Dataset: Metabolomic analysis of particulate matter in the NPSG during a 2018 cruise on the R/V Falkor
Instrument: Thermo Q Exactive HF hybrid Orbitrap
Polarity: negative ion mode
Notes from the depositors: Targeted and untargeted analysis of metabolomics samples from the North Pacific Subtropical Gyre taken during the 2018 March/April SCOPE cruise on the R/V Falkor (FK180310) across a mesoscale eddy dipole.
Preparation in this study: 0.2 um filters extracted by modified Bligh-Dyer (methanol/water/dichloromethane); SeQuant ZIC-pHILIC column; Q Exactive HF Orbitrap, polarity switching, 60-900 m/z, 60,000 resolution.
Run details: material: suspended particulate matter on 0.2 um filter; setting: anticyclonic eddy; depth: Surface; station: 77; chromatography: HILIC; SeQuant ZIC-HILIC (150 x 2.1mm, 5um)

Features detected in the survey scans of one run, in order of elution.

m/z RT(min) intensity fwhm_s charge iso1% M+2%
87.044 20.80 2.3e5 20 - - -
249.976 20.80 2.0e5 10 - - -
81.014 20.80 2.0e5 16 - - -
761.752 20.80 1.8e5 9 - - -
256.236 20.80 1.7e5 6 - - -
524.868 20.80 1.6e5 11 - - -
60.967 20.82 6.0e5 15 - - -
443.853 20.82 4.5e5 22 - - -
606.785 20.82 3.8e5 41 - - -
621.285 20.82 3.6e5 41 - - -
758.785 20.82 3.1e5 7 - - -
349.390 20.82 2.8e5 19 - - -
108.005 20.82 2.1e5 17 - - -
719.096 20.82 1.7e5 5 - - -
376.869 20.83 4.1e5 51 - - -
750.760 20.83 2.8e5 11 - - -
274.926 20.83 1.9e5 27 - - -
424.891 20.83 1.7e5 14 - - -
681.754 20.85 2.1e5 11 - - -
351.874 20.85 1.5e5 9 - - -
489.853 20.85 1.4e5 6 - - -
356.375 20.86 4.1e5 24 - - -
759.407 20.86 3.5e5 11 - - -
439.855 20.86 3.0e5 13 - - -
60.947 20.86 2.4e5 9 - - -
719.429 20.86 1.9e5 8 - - -
409.357 20.87 5.4e5 57 2 76 -
549.819 20.87 4.6e5 81 - - -
754.752 20.87 2.4e5 6 - - -
60.869 20.89 6.1e5 13 - - -
227.320 20.89 3.1e5 18 - - -
168.961 20.89 2.8e5 61 - - -
101.060 20.89 1.8e5 8 - - -
376.371 20.90 3.5e5 29 - - -
114.018 20.90 3.1e5 6 - - -
800.232 20.90 2.1e5 8 - - -
354.859 20.90 1.8e5 5 - - -
403.888 20.90 1.7e5 8 - - -
112.984 20.92 4.5e5 62 - - -
569.813 20.92 2.6e5 10 - - -
684.108 20.92 2.0e5 7 - - -
60.974 20.92 1.9e5 9 - - -
91.021 20.92 1.5e5 4 - - -
833.741 20.93 4.3e5 16 - - -
720.768 20.93 3.7e5 50 - - -
622.317 20.93 2.6e5 19 - - -
569.836 20.93 2.5e5 4 - - -
492.837 20.95 3.7e5 10 - - -
757.748 20.95 3.6e5 16 - - -
591.818 20.95 3.1e5 25 - - -
808.061 20.95 3.0e5 4 - - -
663.275 20.95 2.5e5 8 - - -
114.935 20.95 2.2e5 12 - - -
342.883 20.95 1.9e5 11 - - -
369.386 20.95 1.8e5 10 - - -
545.819 20.96 4.5e5 17 - - -
257.930 20.96 2.6e5 43 - - -
737.418 20.96 2.1e5 11 - - -
843.383 20.96 2.0e5 7 - - -
672.825 20.96 2.0e5 9 - - -
683.815 20.98 5.1e5 9 - - -
160.051 20.98 3.4e5 6 - - -
402.373 20.98 3.2e5 11 - - -
695.464 20.98 2.9e5 11 - - -
482.871 20.99 3.9e5 10 - - -
800.730 20.99 3.2e5 11 - - -
486.855 20.99 3.0e5 66 - - -
186.078 20.99 1.7e5 4 - - -
752.757 21.01 4.3e5 9 - - -
653.795 21.01 3.4e5 26 - - -
622.293 21.01 2.2e5 11 - - -
845.225 21.02 5.4e5 11 - - -
674.268 21.02 3.5e5 28 - - -
284.407 21.02 3.1e5 17 - - -
732.761 21.02 2.7e5 8 - - -
328.898 21.02 2.5e5 14 - - -
323.899 21.02 2.4e5 9 - - -
349.884 21.02 2.3e5 12 - - -
593.809 21.04 4.0e5 36 - - -
250.940 21.04 3.6e5 56 - - -
247.931 21.04 2.1e5 10 - - -
167.960 21.05 4.9e5 103 - - -
602.804 21.05 4.5e5 24 - - -
489.853 21.05 2.1e5 4 - - -
375.923 21.05 2.1e5 13 - - -
237.932 21.05 2.0e5 11 - - -
310.935 21.07 5.8e5 50 - - -
143.107 21.07 2.5e5 4 - - -
258.943 21.07 2.3e5 24 - - -
419.868 21.07 2.2e5 12 - - -
694.265 21.07 2.0e5 11 - - -
124.982 21.08 5.4e5 49 - - -
715.755 21.08 5.2e5 17 - - -
767.749 21.08 5.1e5 11 - - -
704.767 21.08 3.8e5 11 - - -
688.765 21.08 3.7e5 14 - - -
830.051 21.08 3.5e5 8 - - -
354.892 21.08 2.4e5 11 - - -
629.781 21.08 2.0e5 4 - - -
852.713 21.10 6.6e5 11 - - -
602.305 21.10 5.5e5 40 - - -
708.269 21.10 4.9e5 16 - - -
792.744 21.10 4.9e5 22 - - -
821.720 21.10 4.0e5 47 - - -
641.781 21.10 3.9e5 12 - - -
664.308 21.10 3.5e5 41 - - -
747.748 21.10 3.1e5 26 - - -
805.738 21.10 2.8e5 18 - - -
137.035 21.10 2.5e5 9 - - -
115.039 21.10 2.4e5 31 - - -
227.947 21.10 2.4e5 18 - - -
606.787 21.10 2.0e5 13 - - -
91.021 21.10 2.0e5 8 - - -
133.051 21.11 5.2e5 5 - - -
758.784 21.11 5.1e5 12 - - -
897.706 21.11 5.0e5 36 - - -
110.035 21.11 4.8e5 14 - - -
121.040 21.11 4.3e5 23 - - -
93.008 21.11 4.2e5 24 - - -
149.046 21.11 4.1e5 62 - - -
794.730 21.11 3.9e5 9 - - -
69.008 21.11 3.4e5 11 - - -
694.770 21.11 3.4e5 24 - - -
614.301 21.11 3.3e5 18 - - -
125.034 21.11 3.3e5 5 - - -
611.326 21.11 3.2e5 13 - - -
809.789 21.11 3.1e5 7 - - -
116.024 21.11 3.1e5 7 - - -
96.008 21.11 3.1e5 21 - - -
692.782 21.11 2.8e5 29 - - -
524.868 21.11 1.8e5 4 - - -
376.907 21.12 6.0e5 32 - - -
60.869 21.12 5.7e5 20 - - -
727.782 21.12 5.4e5 9 - - -
761.252 21.12 4.6e5 26 - - -
739.427 21.12 4.4e5 13 - - -
527.330 21.12 4.1e5 20 - - -
227.317 21.12 3.9e5 26 - - -
246.942 21.12 3.7e5 50 - - -
719.430 21.12 3.5e5 17 - - -
816.082 21.12 2.9e5 9 - - -
449.861 21.12 2.7e5 23 - - -
676.444 21.12 2.6e5 5 - - -
561.321 21.12 2.1e5 7 - - -
207.953 21.12 1.8e5 6 - - -
343.897 21.14 6.4e5 43 - - -
750.263 21.14 3.5e5 25 - - -
629.803 21.14 3.2e5 5 - - -
185.971 21.14 3.1e5 71 - - -
164.977 21.14 2.3e5 13 - - -
60.947 21.14 2.1e5 5 - - -
780.745 21.15 6.8e5 5 - - -
752.759 21.15 6.4e5 21 - - -
736.798 21.15 6.0e5 43 - - -
599.833 21.15 5.5e5 20 - - -
641.824 21.15 5.5e5 20 - - -
711.432 21.15 4.7e5 26 - - -
695.308 21.15 3.1e5 34 - - -
314.917 21.15 2.8e5 12 - - -
108.006 21.15 2.4e5 11 - - -
747.248 21.15 2.0e5 14 - - -
309.951 21.17 6.7e5 67 - - -
833.741 21.17 6.7e5 8 - - -
699.773 21.17 6.2e5 14 - - -
416.899 21.17 4.6e5 56 - - -
830.732 21.17 3.6e5 27 - - -
814.234 21.17 3.4e5 10 - - -
576.801 21.17 3.3e5 5 - - -
591.316 21.17 2.2e5 6 - - -
61.017 21.17 2.0e5 8 - - -
269.958 21.18 6.7e5 97 - - -
146.035 21.18 3.6e5 10 - - -
646.791 21.20 6.3e5 27 - - -
641.283 21.20 3.0e5 11 - - -
790.074 21.20 2.7e5 7 - - -
803.407 21.20 2.5e5 7 - - -
82.974 21.20 2.3e5 11 - - -
297.923 21.20 2.1e5 18 - - -
860.047 21.21 6.9e5 18 - - -
832.713 21.21 5.2e5 14 - - -
788.087 21.21 4.0e5 10 - - -
702.099 21.21 2.6e5 8 - - -
237.932 21.21 2.2e5 10 - - -
780.233 21.21 1.8e5 8 - - -
129.055 21.21 1.8e5 9 - - -
65.997 21.24 7.0e5 9 - - -
150.066 21.24 6.7e5 12 - - -
82.040 21.24 6.2e5 4 - - -
789.739 21.24 5.6e5 13 - - -
124.050 21.24 5.5e5 11 - - -
97.039 21.24 5.0e5 4 - - -
71.982 21.24 4.5e5 30 - - -
189.078 21.24 3.5e5 17 - - -
137.035 21.24 2.9e5 11 - - -
243.919 21.24 2.5e5 8 - - -
114.935 21.24 2.3e5 20 - - -
113.034 21.24 2.1e5 9 - - -
161.082 21.24 2.0e5 7 - - -
199.170 21.24 1.9e5 10 - - -
186.078 21.26 2.9e5 18 - - -
